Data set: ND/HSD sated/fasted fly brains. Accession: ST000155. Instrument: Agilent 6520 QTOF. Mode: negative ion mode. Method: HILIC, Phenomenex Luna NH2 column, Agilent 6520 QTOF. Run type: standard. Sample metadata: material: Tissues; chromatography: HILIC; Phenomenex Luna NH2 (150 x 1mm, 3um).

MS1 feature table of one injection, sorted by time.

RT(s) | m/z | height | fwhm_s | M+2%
554 | 205.161 | 4.8e2 | 8 | -
554 | 192.069 | 4.7e2 | 57 | -
555 | 274.058 | 5.0e2 | 10 | -
556 | 129.091 | 1.2e3 | 15 | -
556 | 263.038 | 6.4e2 | 9 | -
556 | 391.907 | 5.9e2 | 15 | -
556 | 444.972 | 4.6e2 | 20 | -
557 | 138.941 | 4.8e2 | 12 | -
558 | 150.937 | 6.8e2 | 12 | -
558 | 196.992 | 6.0e2 | 13 | -
559 | 794.010 | 6.9e2 | 8 | -
559 | 98.952 | 6.6e2 | 67 | -
559 | 205.158 | 5.7e2 | 26 | -
560 | 214.914 | 7.3e2 | 12 | -
560 | 152.937 | 6.1e2 | 9 | -
560 | 284.266 | 5.9e2 | 25 | -
560 | 275.107 | 5.9e2 | 66 | -
560 | 330.983 | 5.9e2 | 17 | -
560 | 212.073 | 5.1e2 | 19 | -
561 | 281.248 | 8.0e2 | 30 | -
562 | 199.171 | 7.4e2 | 11 | -
562 | 211.065 | 4.6e2 | 12 | -
563 | 709.941 | 5.1e2 | 55 | -
563 | 354.852 | 5.1e2 | 30 | -
563 | 254.902 | 4.9e2 | 31 | -
563 | 137.936 | 4.7e2 | 13 | -
564 | 1042.040 | 9.1e2 | 263 | -
564 | 134.971 | 7.6e2 | 35 | -
564 | 230.988 | 4.6e2 | 12 | -
565 | 969.002 | 7.5e2 | 25 | -
565 | 253.217 | 5.8e2 | 11 | -
565 | 1062.021 | 5.6e2 | 37 | -
567 | 233.045 | 1.2e3 | 152 | -
567 | 261.059 | 7.7e2 | 24 | -
568 | 214.910 | 1.1e3 | 12 | -
568 | 177.041 | 1.1e3 | 38 | -
568 | 258.919 | 9.2e2 | 26 | -
568 | 212.912 | 6.7e2 | 7 | -
568 | 284.263 | 4.8e2 | 13 | -
569 | 150.940 | 6.3e2 | 15 | -
569 | 274.055 | 5.4e2 | 11 | -
570 | 325.015 | 1.0e3 | 11 | -
570 | 176.927 | 6.4e2 | 8 | -
571 | 196.902 | 7.1e2 | 16 | -
571 | 605.997 | 6.0e2 | 72 | -
571 | 386.817 | 5.3e2 | 17 | -
573 | 336.899 | 9.9e2 | 17 | -
573 | 174.060 | 5.7e2 | 12 | -
574 | 212.910 | 6.7e2 | 9 | -
574 | 209.065 | 6.4e2 | 13 | -
575 | 241.217 | 6.5e2 | 41 | -
575 | 286.103 | 5.2e2 | 16 | -
576 | 227.201 | 9.0e2 | 85 | -
576 | 341.026 | 5.4e2 | 14 | -
576 | 312.898 | 4.7e2 | 11 | -
578 | 256.234 | 7.5e2 | 12 | -
578 | 199.167 | 6.8e2 | 21 | -
578 | 214.913 | 6.7e2 | 13 | -
578 | 139.007 | 6.4e2 | 8 | -
578 | 388.814 | 5.7e2 | 34 | -
578 | 254.957 | 5.7e2 | 15 | -
579 | 94.983 | 6.8e2 | 7 | -
579 | 294.887 | 6.8e2 | 24 | -
579 | 354.854 | 6.1e2 | 14 | -
580 | 129.088 | 5.5e2 | 6 | -
580 | 908.051 | 5.4e2 | 60 | -
580 | 289.912 | 4.8e2 | 9 | -
580 | 346.875 | 4.7e2 | 11 | -
581 | 327.011 | 9.4e2 | 27 | -
581 | 156.986 | 5.8e2 | 21 | -
582 | 152.934 | 6.0e2 | 42 | -
582 | 138.017 | 5.0e2 | 15 | -
585 | 209.068 | 6.7e2 | 24 | -
586 | 212.917 | 6.5e2 | 10 | -
586 | 311.901 | 4.8e2 | 20 | -
587 | 402.996 | 5.6e2 | 10 | -
587 | 174.057 | 4.9e2 | 11 | -
588 | 271.086 | 6.5e2 | 14 | -
588 | 225.077 | 5.7e2 | 32 | -
588 | 294.888 | 5.6e2 | 19 | -
588 | 390.811 | 5.5e2 | 17 | -
589 | 129.093 | 8.1e2 | 14 | -
589 | 354.850 | 5.6e2 | 4 | -
589 | 315.253 | 5.5e2 | 10 | -
589 | 150.943 | 5.2e2 | 12 | -
590 | 313.932 | 4.5e2 | 8 | -
591 | 480.970 | 5.4e2 | 10 | -
591 | 386.816 | 4.7e2 | 18 | -
592 | 268.900 | 6.2e2 | 26 | -
592 | 312.988 | 5.1e2 | 16 | -
593 | 258.920 | 8.6e2 | 41 | -
593 | 196.903 | 7.8e2 | 11 | -
593 | 294.893 | 4.6e2 | 13 | -
594 | 212.914 | 8.5e2 | 24 | -
594 | 241.216 | 6.2e2 | 8 | -
595 | 287.909 | 7.2e2 | 8 | -
595 | 134.971 | 7.0e2 | 16 | -
596 | 272.882 | 5.1e2 | 23 | -
597 | 235.181 | 8.4e2 | 22 | -
597 | 139.006 | 4.7e2 | 29 | -
598 | 250.979 | 5.3e2 | 18 | -
598 | 423.090 | 5.0e2 | 19 | -
599 | 281.249 | 6.8e2 | 39 | -
599 | 345.086 | 5.4e2 | 16 | -
600 | 287.911 | 1.1e3 | 83 | -
600 | 352.858 | 8.4e2 | 43 | -
600 | 354.856 | 5.6e2 | 15 | -
600 | 248.044 | 5.3e2 | 6 | -
601 | 110.974 | 7.7e2 | 18 | -
601 | 134.973 | 6.7e2 | 21 | -
602 | 199.170 | 7.7e2 | 40 | -
602 | 402.989 | 5.9e2 | 10 | -
602 | 263.051 | 5.1e2 | 7 | -
602 | 132.994 | 5.1e2 | 7 | -
603 | 691.980 | 1.1e3 | 9 | -
603 | 176.930 | 4.7e2 | 25 | -
604 | 112.985 | 7.8e2 | 38 | -
604 | 274.051 | 7.5e2 | 3 | -
604 | 196.905 | 5.9e2 | 6 | -
604 | 130.992 | 4.8e2 | 15 | -
605 | 150.937 | 5.4e2 | 13 | -
605 | 274.877 | 4.5e2 | 8 | -
606 | 442.867 | 5.5e2 | 65 | -
606 | 365.888 | 4.7e2 | 17 | -
607 | 370.867 | 8.6e2 | 61 | -
607 | 214.916 | 7.7e2 | 7 | -
607 | 98.953 | 6.3e2 | 14 | -
607 | 209.932 | 5.8e2 | 21 | -
608 | 138.940 | 9.8e2 | 11 | -
609 | 983.997 | 1.0e3 | 49 | -
609 | 186.971 | 8.3e2 | 19 | -
609 | 881.024 | 5.2e2 | 39 | -
609 | 402.999 | 4.9e2 | 12 | -
611 | 327.015 | 9.0e2 | 66 | -
612 | 186.974 | 7.3e2 | 11 | -
612 | 248.041 | 6.8e2 | 17 | -
612 | 192.953 | 4.9e2 | 21 | -
613 | 209.935 | 5.2e2 | 23 | -
614 | 346.877 | 5.1e2 | 59 | -
614 | 1062.022 | 4.6e2 | 26 | -
615 | 336.898 | 7.7e2 | 46 | -
615 | 263.048 | 5.8e2 | 8 | -
615 | 192.069 | 5.0e2 | 5 | -
615 | 345.087 | 4.6e2 | 30 | -
616 | 352.856 | 1.0e3 | 16 | -
616 | 272.880 | 7.3e2 | 35 | -
616 | 294.889 | 5.9e2 | 14 | -
616 | 312.899 | 5.1e2 | 28 | -
616 | 293.887 | 5.0e2 | 5 | -
617 | 61.988 | 4.8e2 | 9 | -
618 | 354.852 | 6.8e2 | 16 | -
618 | 241.218 | 6.2e2 | 22 | -
618 | 211.064 | 5.2e2 | 21 | -
619 | 177.041 | 9.6e2 | 26 | -
619 | 261.057 | 7.6e2 | 70 | -
619 | 225.078 | 5.0e2 | 15 | -
619 | 968.999 | 4.8e2 | 8 | -
619 | 289.911 | 4.6e2 | 6 | -
620 | 268.900 | 7.0e2 | 51 | -
621 | 339.033 | 1.1e3 | 131 | -
621 | 402.998 | 4.6e2 | 7 | -
622 | 196.905 | 6.4e2 | 9 | -
623 | 352.854 | 1.1e3 | 8 | -
624 | 214.913 | 1.0e3 | 36 | -
624 | 258.922 | 7.1e2 | 18 | -
624 | 114.928 | 5.7e2 | 9 | -
624 | 122.967 | 5.0e2 | 13 | -
624 | 326.025 | 5.0e2 | 5 | -
626 | 199.170 | 6.1e2 | 10 | -
626 | 271.081 | 5.7e2 | 7 | -
627 | 370.863 | 7.3e2 | 9 | -
627 | 150.940 | 6.8e2 | 20 | -
627 | 176.926 | 5.2e2 | 14 | -
628 | 294.893 | 7.3e2 | 16 | -
628 | 354.857 | 5.5e2 | 6 | -
628 | 254.960 | 5.3e2 | 13 | -
628 | 168.963 | 4.7e2 | 11 | -
628 | 116.998 | 4.6e2 | 16 | -
629 | 228.163 | 8.3e2 | 11 | -
629 | 112.985 | 6.4e2 | 33 | -
629 | 186.974 | 5.7e2 | 8 | -
630 | 228.159 | 6.2e2 | 13 | -
631 | 402.995 | 5.6e2 | 13 | -
631 | 242.172 | 4.5e2 | 7 | -
632 | 285.045 | 9.6e2 | 43 | -
632 | 256.236 | 7.3e2 | 46 | -
633 | 997.020 | 7.7e2 | 13 | -
633 | 248.873 | 5.2e2 | 11 | -
634 | 196.904 | 8.1e2 | 23 | -
634 | 209.932 | 5.8e2 | 11 | -
635 | 177.040 | 1.1e3 | 27 | -
635 | 326.020 | 5.7e2 | 12 | -
636 | 261.056 | 7.2e2 | 10 | -
637 | 274.054 | 6.9e2 | 18 | -
637 | 289.910 | 4.6e2 | 16 | -
637 | 365.888 | 4.6e2 | 10 | -
638 | 94.981 | 7.7e2 | 45 | -
638 | 263.048 | 5.8e2 | 11 | -
638 | 442.862 | 5.4e2 | 13 | -
639 | 695.310 | 4.8e2 | 15 | -
